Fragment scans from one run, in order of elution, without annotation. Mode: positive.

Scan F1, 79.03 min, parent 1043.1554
strong (>30%): 939.6707 983.7520 984.7192 1025.0553 1026.2925
medium (5-30%): 390.0612 554.4616 683.7065 827.8778 836.7673 838.7375 891.7448 892.6979 894.1213 898.0380 904.9376 907.7872 918.8782 937.6801 940.6137 953.6180 954.5745 969.6337 982.6379 998.6191 1007.5114 1010.3948 1011.1545

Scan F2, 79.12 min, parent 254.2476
strong (>30%): 86.1101 100.0468 168.0863 194.1970 208.1966 236.1524 237.2723
medium (5-30%): 123.0977 137.0991 139.1152 151.1792 151.9639 155.1735 155.9436 164.2107 169.1400 170.0678 177.0293 180.1755 183.2253 195.1539 196.1098 211.0676 212.1633 226.9779
weak (<5%): 179.1621 184.1571 198.1027

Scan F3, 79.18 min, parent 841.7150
strong (>30%): 184.0069 823.8072
medium (5-30%): 756.8200 781.9177 782.8425 783.6769

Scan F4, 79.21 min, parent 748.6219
strong (>30%): 184.0403 594.7977
medium (5-30%): 364.3656 607.7651 730.6910
weak (<5%): 604.9143 731.8220

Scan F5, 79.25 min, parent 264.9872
strong (>30%): 222.9770 223.9783 264.9871
medium (5-30%): 221.9930 224.9790
weak (<5%): 207.0029

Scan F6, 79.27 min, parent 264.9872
strong (>30%): 132.1021 133.1599 247.1814
medium (5-30%): 134.1456 149.1180 151.1350 180.8827 205.1343 207.0543 209.1855 219.1244 221.1368 222.2552 223.1765 248.1748
weak (<5%): 123.1299 127.1236 139.1254 166.1033 179.1559 206.0773 208.2255 237.1998

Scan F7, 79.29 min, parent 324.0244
strong (>30%): 264.0617 265.0043 305.3111 306.3037
medium (5-30%): 178.9421 180.0439 210.1473 239.1560 249.2124 266.1265 279.2244 282.2936 307.2577 316.3189
weak (<5%): 123.0723 169.0557 198.1741 213.0831 222.1826 226.2775 267.2980 288.3024 308.1395

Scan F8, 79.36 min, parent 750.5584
strong (>30%): 595.7703 596.7720 626.7793
medium (5-30%): 184.0424 185.0694 361.3235 364.3669 387.3245 390.3448 392.4626 427.4387 567.4432 594.7457 609.6876 690.6328 691.7382 692.6119 707.6633 715.8962 732.7036 733.6930
weak (<5%): 186.1281 465.3970 535.6658 603.6776 627.7219 662.5314 715.1122

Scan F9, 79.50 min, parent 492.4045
strong (>30%): 447.4039 474.5211
medium (5-30%): 270.3370 289.2892 365.1590 432.4664 434.3407 435.3395 436.4581 451.1481 456.4281 457.3425 475.3526 483.4721
weak (<5%): 233.1773 307.8260 404.3781 415.3869 433.3752 463.4035 464.6526

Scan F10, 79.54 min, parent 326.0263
strong (>30%): 224.9790 266.0055 266.9895
medium (5-30%): 223.9783

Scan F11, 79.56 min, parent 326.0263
strong (>30%): 266.0214 267.0241
medium (5-30%): 183.1437 268.1613 279.3477 290.3260 307.2411 308.3123 309.2351
weak (<5%): 226.2802 251.1647 270.2101 283.2470

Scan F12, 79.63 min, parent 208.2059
strong (>30%): 208.2058
weak (<5%): 166.1588

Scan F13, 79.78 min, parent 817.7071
strong (>30%): 184.0105
medium (5-30%): 184.9806 186.0655 799.8143

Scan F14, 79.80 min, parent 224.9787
strong (>30%): 179.0170 207.1887
medium (5-30%): 165.0691 183.1353 184.0835 189.1745 197.1303 208.1996

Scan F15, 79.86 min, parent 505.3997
strong (>30%): 487.4315 488.5102
medium (5-30%): 179.1902 193.1862 310.2993 319.3683 321.0341 335.3639 337.3768 361.3354 389.3957 416.8689 418.4508 431.3454 443.2551 445.3507 447.2936 459.6719 460.5190 461.4629 464.2947 469.6753 478.6704 484.8543 492.5387 496.8040
weak (<5%): 247.2534 423.2032

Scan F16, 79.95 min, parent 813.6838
strong (>30%): 184.0122
medium (5-30%): 754.7219 795.7508
weak (<5%): 755.7365 796.5134

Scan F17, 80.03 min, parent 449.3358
strong (>30%): 141.1222 142.1085 290.2119 291.1421 308.2621 309.1928 389.2543 391.1799 431.4385
medium (5-30%): 84.9940 86.1119 100.1352 143.0743 149.9670 165.1701 178.9778 239.1871 281.1999 289.0040 307.2191 361.4294 364.2762 387.2076 390.1749 405.3160 406.1922 413.1837 432.7223

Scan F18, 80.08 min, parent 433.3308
strong (>30%): 98.9840 149.0235
medium (5-30%): 208.9530 210.9504
weak (<5%): 93.9531 113.0209 142.1226 152.8899 306.7161 314.7572 320.9195 325.7296 415.3996 421.7533

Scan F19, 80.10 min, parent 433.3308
strong (>30%): 85.1135 127.0446 141.1170 275.2251 289.2054 307.3240 321.0626 322.9537 375.2922 415.4865
medium (5-30%): 99.0826 149.0223 162.0013 209.0726 273.2698 293.3210 319.1077 322.0966 345.3620 349.3675 362.3446 373.1782 376.1793 391.3131 397.2527 401.3150 416.3633 425.1225

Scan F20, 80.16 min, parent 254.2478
strong (>30%): 86.0517 169.2077 236.2686
medium (5-30%): 114.1011 126.1281 139.0857 150.1382 151.1709 164.1907 166.2092 167.0735 191.1494 194.2048 195.1539 196.1111 198.0988 210.2625 211.1748 221.1787 237.2361
weak (<5%): 85.0006 109.0685 124.0738 138.1623 153.1980 184.0921 226.1935 229.0814

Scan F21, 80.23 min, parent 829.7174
strong (>30%): 183.9732 811.8424
medium (5-30%): 769.6829 771.7283
weak (<5%): 184.8723 547.5052 573.9231 770.6603

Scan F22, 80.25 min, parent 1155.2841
strong (>30%): 613.2857 656.8540 730.3641 1009.4735 1035.4897 1057.2157 1070.2076 1076.0273 1097.5918 1137.3744 1138.7175
medium (5-30%): 796.1936 903.1077 909.9442 987.6433 993.1500 1094.7329 1119.6935

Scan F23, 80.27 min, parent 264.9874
strong (>30%): 222.9769 223.9782 264.9869
medium (5-30%): 221.9930 224.9789
weak (<5%): 207.0030

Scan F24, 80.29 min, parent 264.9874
strong (>30%): 132.0704 133.0661 205.0514 247.2343
medium (5-30%): 123.0144 149.0038 175.0901 177.1565 178.2066 179.1522 181.1106 204.1292 206.1732 207.0912 208.2513 223.0574 235.2326 237.2025 246.2029 248.1277
weak (<5%): 99.1316 109.1357 112.9897 166.9333 219.1874 220.2630 229.2422 236.0895

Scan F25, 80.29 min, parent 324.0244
strong (>30%): 264.0032 264.9872
medium (5-30%): 222.9769

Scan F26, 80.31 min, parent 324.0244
strong (>30%): 264.0203 265.0394 305.2893 306.2893
medium (5-30%): 180.0454 239.1938 266.0729 268.0143 281.1028 282.1223 307.2852
weak (<5%): 125.0129 131.0232 179.2174 212.2413 224.2387 251.0149 287.3344

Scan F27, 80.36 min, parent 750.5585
strong (>30%): 184.0733
medium (5-30%): 185.0769 186.0779
weak (<5%): 153.1319 442.2265 453.0683 587.3186 620.5737 624.3335 733.5522

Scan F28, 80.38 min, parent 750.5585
strong (>30%): 184.0530 387.4326 390.3116 626.7218 690.5243 732.7103
medium (5-30%): 185.0178 292.2911 361.3777 385.2907 479.5638 507.5823 511.5517 529.9562 609.7383 640.6373 648.9434 650.1637 652.6788 663.6708 691.4128 692.6102 693.4597 705.5068 706.5796 707.7141 715.1625 733.8128

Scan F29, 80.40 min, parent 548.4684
strong (>30%): 475.5146 489.4203 490.2815 530.5549 531.5662 539.7753
medium (5-30%): 305.2473 306.3562 313.3011 417.1838 439.3453 461.4966 463.4427 465.3102 472.3842 473.4079 476.5322 481.3215 483.4380 485.4392 487.7537 488.6994 491.2653 505.5878 506.4496 513.4048 540.5125 541.1683

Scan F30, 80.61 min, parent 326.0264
strong (>30%): 265.9857 266.9848
medium (5-30%): 264.9582 268.1036 284.2854 291.2357 307.3004 308.2511 309.2188
weak (<5%): 226.2128 269.2246

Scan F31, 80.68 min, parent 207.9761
strong (>30%): 208.1697 208.2060
medium (5-30%): 207.9764
weak (<5%): 206.9753 207.1061 207.1474 207.1649 207.1824 207.1983 208.0739 208.0968 208.1356 208.2375 208.2448 208.2556 208.2637

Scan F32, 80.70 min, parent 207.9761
strong (>30%): 146.9610 149.1136 162.1677 163.1028 165.0390 180.1475 191.0265
medium (5-30%): 109.9475 123.9511 150.1923 167.0978

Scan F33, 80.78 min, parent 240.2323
strong (>30%): 86.1092 100.0979 180.0424 181.0102 182.0175 222.0280 223.1836
medium (5-30%): 72.1020 123.0550 124.0654 136.0409 150.0737 154.1245 155.0800 156.1959 164.1481 166.1269 168.0805 169.1632 178.9978 183.1815 194.1503 206.2509 207.2362 208.2107 212.1370
weak (<5%): 142.1293 169.8665

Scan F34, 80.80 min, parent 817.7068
strong (>30%): 184.0350
medium (5-30%): 184.9987 186.0986 799.8347
weak (<5%): 757.6426 800.7939

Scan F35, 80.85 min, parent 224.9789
strong (>30%): 178.9916 207.1589
medium (5-30%): 109.1409 126.1595 140.1664 154.1519 163.9615 165.0923 167.0068 168.1721 180.0963 183.1326 184.0526 189.1957 197.0186 206.1136 208.1738
weak (<5%): 161.0838 166.0995 192.0896

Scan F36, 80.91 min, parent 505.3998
strong (>30%): 487.4573
medium (5-30%): 333.3382 343.3607 379.3950 411.2920 420.2036 425.6976 427.3716 437.2706 441.4713 442.3154 445.3079 446.2049 447.2067 447.8862 463.4247 469.3132 477.1462 488.4716 489.3643 496.9250
weak (<5%): 282.1056 306.3033 329.3107 362.2620 415.1156 418.3877 464.4627

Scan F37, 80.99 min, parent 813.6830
strong (>30%): 184.0107
medium (5-30%): 754.7804 795.6631
weak (<5%): 753.7088 783.7469

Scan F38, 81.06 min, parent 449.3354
strong (>30%): 141.1001 142.0883 289.0482 290.2612 291.2896 389.3864 391.2764 431.3689
medium (5-30%): 85.0492 99.0739 100.1276 123.0563 149.0341 191.1654 305.1752 308.2389 309.3493 349.1024 364.2895 390.4098 392.1968 405.3372 406.3874 407.3736 413.3961 421.2191 432.2954 433.1614

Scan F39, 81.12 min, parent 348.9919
strong (>30%): 331.3264
medium (5-30%): 137.0404 149.0902 163.1432 168.0594 178.9751 187.2112 189.1694 195.1358 203.0954 204.9669 233.2751 237.1854 251.1735 257.1470 271.2074 273.2524 279.2300 289.1602 290.1442 303.2007 305.1939 307.1560 308.8403 312.9483 320.3611 332.2764 340.2711

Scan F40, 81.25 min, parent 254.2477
strong (>30%): 100.0855 168.1867 194.1708 208.2440 236.2110 237.2085
medium (5-30%): 68.9772 145.0589 155.1585 164.0987 166.1197 181.2350 195.1337 196.0748 210.1298 211.0387 212.0838 218.1367 219.0209 221.1812 222.1983 226.2697
weak (<5%): 127.0920 137.0541 140.0907 152.0533 173.0184 191.1964

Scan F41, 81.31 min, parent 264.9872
strong (>30%): 222.9769 223.9782 264.9870
medium (5-30%): 221.9928 224.9789

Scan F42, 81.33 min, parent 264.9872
strong (>30%): 132.0972 133.1664 247.2270
medium (5-30%): 97.0406 109.0872 134.1663 149.0438 169.1285 177.1024 181.0889 205.1796 206.1557 207.1401 209.1107 219.2029 221.2701 222.2039 229.2543
weak (<5%): 125.1201 137.0973 139.0152 154.0660 165.1041 191.2441 195.2359 204.1044 211.2205 236.0096

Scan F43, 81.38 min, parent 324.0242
strong (>30%): 263.9842 265.0103 266.0614 306.2072
medium (5-30%): 139.0424 169.2199 179.0515 180.1393 235.2502 251.1289 292.1840 305.2483 307.2447
weak (<5%): 95.0169 122.0595 151.1868 155.0772 155.9944 166.0718 178.0424 212.0518 222.2021 238.0186 247.0989 267.1098 278.2378

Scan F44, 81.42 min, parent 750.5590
strong (>30%): 364.3193 390.3795 626.7327 690.6503 732.5496
medium (5-30%): 184.0235 185.1001 266.2506 361.3683 365.2820 387.2335 392.4015 413.4647 464.5129 562.5391 604.7184 606.2271 609.6516 627.6962 648.8300 663.5084 665.2863 666.0862 691.5590 692.5201 723.5667 733.2234 733.8502

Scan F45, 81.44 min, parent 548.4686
strong (>30%): 475.3596 489.4169 530.5311 531.5366
medium (5-30%): 170.0594 305.2477 306.1909 312.2925 394.2695 395.3239 418.2808 436.4223 462.9314 464.3758 476.1941 488.1947 490.4034 491.2754 502.4260 503.7474 506.5716 512.6866 513.5330 526.6983 539.8231
weak (<5%): 380.4091 447.3711 517.0270

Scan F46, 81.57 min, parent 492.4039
strong (>30%): 447.3484 474.5563
medium (5-30%): 432.2440 450.2513 475.4929
weak (<5%): 300.9494 357.1705 379.4619 408.3095 433.3885 434.3912 483.9815

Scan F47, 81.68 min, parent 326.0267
strong (>30%): 266.0156 267.0895 308.3495
medium (5-30%): 268.1262 284.2443 309.1338
weak (<5%): 154.1808 182.2146 264.2870 265.1465 280.3394 290.3170

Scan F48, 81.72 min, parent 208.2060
strong (>30%): 208.1696 208.2058
medium (5-30%): 207.9763
weak (<5%): 207.1812 207.1970 208.0736 208.0976 208.1208 208.1354 208.2270 208.2375 208.2454 208.2551 208.2640

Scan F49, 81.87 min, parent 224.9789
strong (>30%): 178.9931 207.0797
medium (5-30%): 124.0506 140.1483 165.0475 167.0418 169.1056 182.0380 183.0967 183.9628 189.1089 197.0927 206.0917 208.1374
weak (<5%): 109.0692 142.9946 179.9583 196.1529

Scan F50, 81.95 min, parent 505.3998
strong (>30%): 447.4165 487.5403
medium (5-30%): 197.1011 219.1540 225.1350 264.8945 283.1710 299.2247 312.2747 321.2081 323.1181 359.3321 367.4315 371.1871 389.3629 431.3805 442.3653 445.2791 446.5110 448.3056 461.7623 463.4477 469.5589 475.4623 477.5788 489.4608 496.7452 497.5048

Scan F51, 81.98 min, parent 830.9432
strong (>30%): 830.9415
medium (5-30%): 184.0735
weak (<5%): 185.0773

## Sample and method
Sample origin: Homo sapiens
MS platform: LTQ Orbitrap Velos
Preparation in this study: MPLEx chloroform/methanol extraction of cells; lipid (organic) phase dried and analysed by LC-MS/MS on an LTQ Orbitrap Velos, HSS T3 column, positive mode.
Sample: treatment: mock infection (no virus); material: primary lung fibroblasts; method: lipidomics LC-MS/MS, positive mode, HSS T3, LTQ Orbitrap Velos; time: 36 h
Title: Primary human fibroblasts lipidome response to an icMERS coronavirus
